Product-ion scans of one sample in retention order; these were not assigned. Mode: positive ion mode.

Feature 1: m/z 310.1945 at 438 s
* 310.1972 -> 1000
* 117.0656 -> 107
* 121.0950 -> 99
* 107.0946 -> 95
* 93.0595 -> 91
* 105.0608 -> 86
* 132.0685 -> 78
* 107.0399 -> 76
* 149.0938 -> 64
* 266.1494 -> 39
* 274.0873 -> 21
* 91.0908 -> 18

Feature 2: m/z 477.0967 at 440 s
* 301.0727 -> 1000
* 283.0612 -> 406
* 255.0649 -> 362
* 303.0697 -> 291
* 257.0678 -> 181
* 302.0771 -> 103
* 285.0591 -> 96
* 346.0068 -> 93
* 256.0803 -> 82
* 304.0679 -> 55
* 258.0575 -> 48

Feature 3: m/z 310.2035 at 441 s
* 105.0639 -> 1000
* 276.1974 -> 867
* 292.2166 -> 845
* 107.0423 -> 778
* 128.0591 -> 489
* 276.9456 -> 378
* 290.0990 -> 133
* 277.2853 -> 111

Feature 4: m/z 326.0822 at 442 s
* 326.0796 -> 1000
* 291.1153 -> 134
* 285.0482 -> 118
* 307.0472 -> 54
* 309.0654 -> 43
* 103.0341 -> 39
* 146.0316 -> 34
* 98.0202 -> 32
* 256.0267 -> 32
* 259.0313 -> 32
* 285.2727 -> 29
* 140.9569 -> 26
* 276.1003 -> 26
* 292.1057 -> 26
* 189.0493 -> 25
* 272.0356 -> 25
* 255.0866 -> 23
* 260.0495 -> 23
* 270.0573 -> 23
* 261.1131 -> 21
* 283.1636 -> 21
* 182.0511 -> 19
* 297.9554 -> 19
* 117.0627 -> 18
* 102.0457 -> 16
* 257.0111 -> 16
* 125.8453 -> 16
* 291.7683 -> 15
* 323.8775 -> 15
* 268.1970 -> 12
* 310.0025 -> 10
* 309.2488 -> 9

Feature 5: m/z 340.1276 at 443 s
* 340.1289 -> 1000
* 110.0934 -> 584
* 127.1213 -> 182
* 111.1102 -> 120
* 261.2113 -> 73
* 125.1094 -> 68
* 109.0329 -> 62
* 299.9923 -> 52
* 324.0574 -> 52
* 149.0180 -> 46
* 278.2082 -> 39
* 321.6711 -> 38
* 247.8188 -> 30
* 257.1202 -> 30
* 289.0261 -> 29
* 330.1197 -> 29

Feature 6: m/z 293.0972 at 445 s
* 114.0505 -> 1000
* 160.0575 -> 732
* 293.0991 -> 678
* 132.0653 -> 561
* 115.9550 -> 293
* 135.1075 -> 184
* 133.9700 -> 172
* 116.9595 -> 159
* 270.8199 -> 159
* 134.0698 -> 155
* 161.0802 -> 151
* 277.2079 -> 105
* 71.9965 -> 92
* 101.9463 -> 75
* 149.0173 -> 63

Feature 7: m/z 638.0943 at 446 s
* 293.0954 -> 1000
* 114.0530 -> 161
* 294.0918 -> 150
* 160.0509 -> 56
* 132.0597 -> 50

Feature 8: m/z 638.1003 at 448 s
* 293.0959 -> 1000
* 132.0658 -> 190
* 294.0928 -> 146
* 114.0470 -> 79
* 160.0575 -> 77
* 347.0239 -> 69
* 102.0477 -> 56
* 345.9805 -> 41

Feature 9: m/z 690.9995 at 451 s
* 603.0263 -> 1000
* 647.0165 -> 920
* 346.0077 -> 850
* 691.0013 -> 743
* 289.9587 -> 513
* 482.2857 -> 496
* 343.0346 -> 469
* 315.0615 -> 460
* 648.0206 -> 442
* 347.0134 -> 425
* 604.2121 -> 425
* 584.9944 -> 407
* 462.2589 -> 381
* 538.2695 -> 381
* 604.1008 -> 372
* 281.2132 -> 363
* 292.2175 -> 354
* 362.0025 -> 354
* 400.9600 -> 354
* 278.1286 -> 336
* 382.9546 -> 336
* 387.8297 -> 336
* 451.2459 -> 336
* 110.0866 -> 327
* 284.0065 -> 327
* 400.1431 -> 327
* 440.9374 -> 327
* 368.9896 -> 310
* 489.1434 -> 310
* 345.8464 -> 301
* 348.0616 -> 301
* 349.0222 -> 301
* 496.3224 -> 301
* 546.0264 -> 301
* 256.0771 -> 292
* 293.0764 -> 283

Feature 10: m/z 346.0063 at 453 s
* 302.0187 -> 1000
* 112.0991 -> 485
* 258.0374 -> 400
* 111.0905 -> 208
* 97.0689 -> 202
* 98.0706 -> 167
* 113.1043 -> 126
* 120.0757 -> 112
* 303.0207 -> 94
* 127.9748 -> 79
* 287.1875 -> 70
* 301.7465 -> 70
* 133.9820 -> 67
* 145.9884 -> 67
* 327.2367 -> 67
* 95.0564 -> 65
* 124.0219 -> 65
* 344.0808 -> 61
* 327.0497 -> 60
* 276.0387 -> 57
* 328.0638 -> 55
* 108.9611 -> 54
* 116.0133 -> 51
* 99.0830 -> 49
* 310.2377 -> 49
* 156.9832 -> 48
* 113.9618 -> 42
* 302.1757 -> 42
* 100.9529 -> 40

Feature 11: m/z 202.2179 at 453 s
* 142.1552 -> 1000
* 100.1123 -> 702
* 99.0711 -> 246

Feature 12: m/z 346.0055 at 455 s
* 302.0175 -> 1000
* 112.0995 -> 433
* 303.0170 -> 398
* 258.0323 -> 356
* 97.0692 -> 323
* 346.0067 -> 302
* 98.0777 -> 233
* 111.0955 -> 219
* 99.0875 -> 140
* 130.9711 -> 125
* 127.9965 -> 119
* 304.0310 -> 107
* 117.9577 -> 104
* 101.9625 -> 100
* 84.9545 -> 89
* 100.9575 -> 86
* 113.0977 -> 81
* 95.0519 -> 77
* 83.9512 -> 75
* 109.0891 -> 74
* 300.0065 -> 74
* 126.9837 -> 72
* 269.1252 -> 70
* 326.2432 -> 70
* 114.9705 -> 68
* 113.9594 -> 65
* 260.0352 -> 65
* 131.9971 -> 63
* 133.9504 -> 63
* 116.9733 -> 61
* 160.0012 -> 61
* 283.1448 -> 61
* 327.2720 -> 61
* 148.9837 -> 58
* 249.1855 -> 58
* 145.9817 -> 53

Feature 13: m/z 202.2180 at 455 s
* 142.1582 -> 1000
* 100.1089 -> 613
* 143.1553 -> 123
* 102.0898 -> 113
* 93.0513 -> 63

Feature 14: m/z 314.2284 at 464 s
* 314.2269 -> 1000
* 269.2249 -> 56
* 153.1031 -> 55
* 312.3088 -> 55
* 280.1012 -> 54
* 109.0971 -> 53
* 122.1036 -> 48
* 107.0757 -> 47
* 257.0872 -> 45
* 295.0967 -> 45
* 287.1498 -> 41
* 257.1646 -> 38
* 105.0634 -> 35
* 281.1028 -> 34
* 256.2428 -> 32
* 270.1105 -> 29
* 91.0546 -> 27
* 283.0555 -> 26
* 312.1987 -> 25
* 171.1677 -> 22
* 145.0022 -> 15
* 306.9858 -> 15
* 287.3045 -> 14

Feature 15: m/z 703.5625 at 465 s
* 703.5724 -> 1000
* 120.0780 -> 288
* 689.0099 -> 281
* 110.0661 -> 279
* 701.5641 -> 255
* 184.0724 -> 215
* 647.0234 -> 211
* 293.0980 -> 162
* 129.1024 -> 155
* 690.9967 -> 142
* 130.0605 -> 137
* 152.1729 -> 137
* 546.3474 -> 137
* 343.9984 -> 122
* 619.7691 -> 120
* 644.9972 -> 120
* 643.0274 -> 115
* 357.2962 -> 113
* 279.0788 -> 111
* 651.2969 -> 111
* 357.1550 -> 109
* 277.1008 -> 106
* 443.2169 -> 106
* 124.9939 -> 104
* 610.2814 -> 102
* 136.0721 -> 100
* 298.1251 -> 100
* 587.0610 -> 100
* 109.0851 -> 98
* 113.1086 -> 98
* 353.2299 -> 95
* 571.8436 -> 95
* 115.0968 -> 93
* 159.0929 -> 91
* 265.1364 -> 91
* 383.2130 -> 89

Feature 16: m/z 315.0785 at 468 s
* 315.0826 -> 1000
* 135.1148 -> 66
* 289.0465 -> 59
* 140.1008 -> 52
* 281.1892 -> 47
* 296.2613 -> 47
* 299.1445 -> 47
* 287.1373 -> 46
* 271.1710 -> 45
* 273.7088 -> 44
* 96.9035 -> 32
* 313.2310 -> 32
* 85.0215 -> 31
* 108.0713 -> 27
* 313.3374 -> 21
* 289.2338 -> 20
* 132.0603 -> 17
* 312.9597 -> 13
* 52.9327 -> 11

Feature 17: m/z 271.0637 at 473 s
* 271.0620 -> 1000
* 104.0472 -> 98
* 140.0235 -> 63
* 105.0559 -> 44
* 103.0399 -> 28
* 142.0194 -> 19
* 113.0145 -> 18
* 138.0088 -> 18
* 130.0421 -> 16
* 91.0449 -> 13
* 116.0547 -> 11
* 117.0472 -> 10
* 122.9960 -> 9
* 127.0126 -> 9
* 131.0556 -> 9
* 165.0200 -> 9
* 115.0091 -> 8
* 129.0370 -> 7
* 148.0597 -> 6
* 256.1684 -> 5
* 132.0641 -> 5
* 150.0007 -> 5
* 133.0342 -> 5

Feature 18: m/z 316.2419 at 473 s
* 316.2463 -> 1000
* 285.1093 -> 26
* 257.1764 -> 25
* 298.1118 -> 23
* 314.2206 -> 20
* 273.0476 -> 20
* 294.1770 -> 20
* 314.3506 -> 20
* 297.1147 -> 19
* 189.2191 -> 16
* 287.1300 -> 14
* 313.6615 -> 13
* 279.1927 -> 11
* 171.0055 -> 10
* 313.7932 -> 10
* 309.2121 -> 6

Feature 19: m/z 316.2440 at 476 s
* 316.2474 -> 1000
* 314.2214 -> 73
* 257.2532 -> 45
* 282.1809 -> 31
* 287.1534 -> 27
* 289.0695 -> 27
* 281.1238 -> 23
* 102.0961 -> 22
* 144.1021 -> 22
* 90.0237 -> 22
* 297.1108 -> 22
* 257.1658 -> 20
* 299.1031 -> 20
* 259.1959 -> 20
* 190.9373 -> 14
* 179.0618 -> 11
* 260.0457 -> 9
* 269.1280 -> 9
* 62.9181 -> 8
* 314.3409 -> 7

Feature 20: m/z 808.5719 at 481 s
* 808.5833 -> 1000
* 395.1908 -> 270
* 404.2206 -> 249
* 59.0297 -> 243
* 274.0928 -> 238
* 285.0693 -> 232
* 101.0619 -> 227
* 577.2983 -> 227
* 634.3486 -> 227
* 644.3692 -> 222
* 129.0975 -> 211
* 428.1710 -> 211
* 714.0045 -> 205
* 784.9622 -> 205
* 786.5162 -> 205
* 339.2719 -> 200
* 184.0684 -> 195
* 374.0307 -> 195
* 473.2612 -> 195
* 554.7285 -> 195
* 282.1906 -> 184
* 567.9446 -> 184
* 264.9759 -> 178
* 364.2227 -> 178
* 490.1945 -> 178
* 515.3652 -> 178
* 609.3909 -> 178
* 667.0479 -> 178
* 793.2847 -> 178
* 397.0231 -> 173
* 296.3118 -> 168
* 243.7596 -> 162
* 547.2786 -> 162
* 556.0242 -> 162
* 712.9910 -> 162
* 750.8138 -> 162

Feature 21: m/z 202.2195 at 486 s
* 142.1663 -> 1000
* 100.1108 -> 765
* 98.0983 -> 295
* 128.1382 -> 247
* 101.1089 -> 223
* 146.1450 -> 102
* 143.1816 -> 96

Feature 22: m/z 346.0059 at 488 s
* 302.0217 -> 1000
* 112.0971 -> 751
* 346.0089 -> 331
* 258.0368 -> 291
* 97.0730 -> 235
* 303.0169 -> 137
* 115.9781 -> 98
* 111.0869 -> 93
* 326.2635 -> 86
* 95.0603 -> 84
* 98.0793 -> 81
* 113.0949 -> 79
* 112.9533 -> 78
* 102.9756 -> 76
* 128.1084 -> 74
* 114.9563 -> 73
* 131.0030 -> 71
* 131.9792 -> 71
* 313.2128 -> 69
* 327.2266 -> 69
* 329.1574 -> 69
* 128.0023 -> 66
* 297.1879 -> 66
* 344.0694 -> 66
* 143.9734 -> 64
* 99.0867 -> 61
* 277.1810 -> 61
* 141.9694 -> 57
* 287.0608 -> 56
* 260.0155 -> 52
* 293.1940 -> 51
* 84.9671 -> 49
* 259.0385 -> 49
* 274.0327 -> 49
* 327.3154 -> 46
* 116.9847 -> 42

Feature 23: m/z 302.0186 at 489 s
* 255.0708 -> 1000
* 257.0661 -> 489
* 283.0583 -> 404
* 285.0587 -> 350
* 256.0667 -> 281
* 125.0173 -> 147
* 300.2594 -> 127
* 126.0120 -> 113
* 95.0811 -> 89
* 139.0026 -> 81
* 106.0563 -> 77
* 166.0738 -> 77
* 100.0110 -> 71
* 109.0638 -> 67
* 284.0592 -> 63
* 154.0206 -> 61
* 49.9120 -> 48
* 258.0856 -> 48
* 255.8343 -> 44
* 281.8548 -> 44

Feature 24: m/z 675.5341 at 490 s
* 675.5333 -> 1000
* 184.0717 -> 252
* 125.0047 -> 224
* 576.9980 -> 196
* 618.0604 -> 155
* 318.0650 -> 151
* 358.0181 -> 151
* 662.0408 -> 145
* 584.8683 -> 139
* 392.9712 -> 136
* 293.0184 -> 129
* 438.0986 -> 129
* 368.0000 -> 126
* 657.4483 -> 123
* 110.1099 -> 120
* 294.1147 -> 117
* 418.0362 -> 117
* 351.0037 -> 114
* 447.0456 -> 114
* 566.2557 -> 114
* 296.9605 -> 110
* 302.0193 -> 110
* 343.1270 -> 110
* 538.2055 -> 110
* 607.0853 -> 110
* 351.1181 -> 107
* 345.9996 -> 104
* 389.9914 -> 104
* 567.0037 -> 104
* 293.0982 -> 101
* 346.8531 -> 101
* 211.7548 -> 98
* 673.4017 -> 98
* 105.0729 -> 95
* 369.0069 -> 95
* 381.3921 -> 88

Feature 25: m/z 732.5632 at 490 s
* 732.5526 -> 1000
* 713.0046 -> 117
* 730.6264 -> 102
* 669.0080 -> 81
* 354.9236 -> 72
* 124.9975 -> 69
* 713.9611 -> 57
* 184.0770 -> 56
* 302.0114 -> 56
* 564.2401 -> 56
* 342.1947 -> 52
* 388.0483 -> 52
* 289.0511 -> 50
* 369.9921 -> 50
* 505.0231 -> 50
* 696.0786 -> 49
* 321.0090 -> 48
* 324.9031 -> 47
* 350.2073 -> 47
* 396.9195 -> 44
* 426.1658 -> 44
* 355.9264 -> 43
* 531.9266 -> 42
* 517.3260 -> 41
* 670.9930 -> 41
* 396.0387 -> 40
* 729.5415 -> 40
* 102.0411 -> 39
* 682.0075 -> 39
* 367.9783 -> 38
* 643.1028 -> 38
* 348.0563 -> 37
* 430.0329 -> 37
* 433.1733 -> 37
* 716.2446 -> 37
* 388.8047 -> 35

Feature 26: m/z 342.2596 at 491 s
* 342.2608 -> 1000
* 283.1866 -> 130
* 325.2586 -> 77
* 300.0145 -> 65
* 284.1843 -> 39
* 95.9704 -> 36
* 159.0877 -> 35
* 124.0222 -> 34
* 95.0778 -> 34
* 340.2217 -> 33
* 307.2596 -> 31
* 280.2032 -> 30
* 308.2065 -> 30
* 290.1760 -> 27
* 281.2749 -> 27
* 112.0884 -> 26
* 291.2178 -> 26
* 340.6617 -> 22
* 315.0793 -> 22
* 97.0647 -> 21
* 303.9165 -> 21
* 326.6943 -> 20
* 324.1140 -> 20
* 98.9755 -> 18
* 274.0390 -> 17
* 297.1419 -> 17
* 337.3229 -> 15
* 123.0171 -> 13
* 261.0474 -> 11
* 301.1633 -> 11

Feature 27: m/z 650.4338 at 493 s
* 650.4321 -> 1000
* 648.4042 -> 138
* 346.0059 -> 101
* 396.0472 -> 55
* 299.1479 -> 53
* 302.0962 -> 53
* 311.1177 -> 47
* 271.9451 -> 46
* 494.9571 -> 45
* 440.8770 -> 43
* 111.0255 -> 41
* 124.9933 -> 41
* 353.9464 -> 40
* 370.0518 -> 40
* 517.2980 -> 39
* 321.9837 -> 38
* 342.0446 -> 38
* 394.9450 -> 38
* 559.0563 -> 36
* 297.0067 -> 35
* 417.1279 -> 35
* 104.1091 -> 34
* 474.1833 -> 33
* 303.1373 -> 31
* 442.0918 -> 31
* 547.9599 -> 31
* 621.9649 -> 31
* 646.7168 -> 31
* 379.9900 -> 30
* 583.0189 -> 30
* 101.9696 -> 29
* 315.0672 -> 29
* 514.8877 -> 29
* 383.9615 -> 27
* 443.3026 -> 27
* 591.0582 -> 27

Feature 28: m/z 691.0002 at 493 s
* 346.0061 -> 1000
* 647.0237 -> 742
* 650.0262 -> 239
* 648.0189 -> 226
* 603.0271 -> 190
* 268.1956 -> 171
* 146.9826 -> 165
* 312.9888 -> 165
* 434.9944 -> 158
* 349.0193 -> 145
* 476.5667 -> 145
* 436.0505 -> 142
* 688.5215 -> 142
* 349.0982 -> 139
* 648.9971 -> 139
* 315.0632 -> 136
* 333.9731 -> 136
* 347.0543 -> 126
* 586.0201 -> 126
* 86.0937 -> 123
* 357.0145 -> 123
* 626.0966 -> 123
* 345.0207 -> 119
* 383.9615 -> 119
* 124.9871 -> 113
* 322.0033 -> 113
* 575.1492 -> 113
* 628.3783 -> 113
* 617.0081 -> 110
* 380.0846 -> 107
* 457.0122 -> 107
* 463.8998 -> 107
* 282.9047 -> 103
* 547.4714 -> 103
* 587.0908 -> 100
* 155.0884 -> 97

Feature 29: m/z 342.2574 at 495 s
* 325.2572 -> 1000
* 284.1943 -> 667
* 283.1825 -> 637
* 96.0821 -> 326
* 291.1888 -> 318
* 323.1635 -> 318
* 240.2263 -> 311
* 307.2440 -> 304
* 300.0368 -> 296
* 287.1921 -> 274
* 131.0901 -> 266
* 100.0940 -> 252
* 282.1916 -> 244
* 112.1125 -> 237
* 123.0271 -> 222
* 325.1432 -> 178
* 267.7188 -> 170
* 269.1998 -> 141
* 97.0649 -> 81

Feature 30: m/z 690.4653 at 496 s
* 690.4662 -> 1000
* 647.0125 -> 153
* 603.0120 -> 111
* 688.4222 -> 97
* 124.9955 -> 95
* 346.0032 -> 85
* 112.1031 -> 65
* 386.7058 -> 64
* 436.0225 -> 60
* 184.0611 -> 58
* 323.9938 -> 58
* 290.0440 -> 56
* 321.1783 -> 55
* 343.2522 -> 55
* 426.9753 -> 55
* 267.0480 -> 53
* 344.3521 -> 53
* 496.0315 -> 53
* 334.2636 -> 52
* 104.1102 -> 50
* 363.9990 -> 50
* 454.0356 -> 49
* 167.1267 -> 47
* 478.3457 -> 47
* 521.2742 -> 47
* 389.9846 -> 46
* 440.0180 -> 45
* 612.2476 -> 45
* 120.0713 -> 44
* 585.0107 -> 44
* 626.1239 -> 44
* 131.0680 -> 43
* 143.1075 -> 43
* 289.1564 -> 43
* 304.0274 -> 43
* 383.3671 -> 43

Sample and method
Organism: Homo sapiens
MS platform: micrOTOF-Q II
Study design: Metabolomics and lipidomics of cells infected with SARS-CoV-2 to find biomarkers of the inflammatory condition.
Method: HPLC-MS, micrOTOF-Q II
Data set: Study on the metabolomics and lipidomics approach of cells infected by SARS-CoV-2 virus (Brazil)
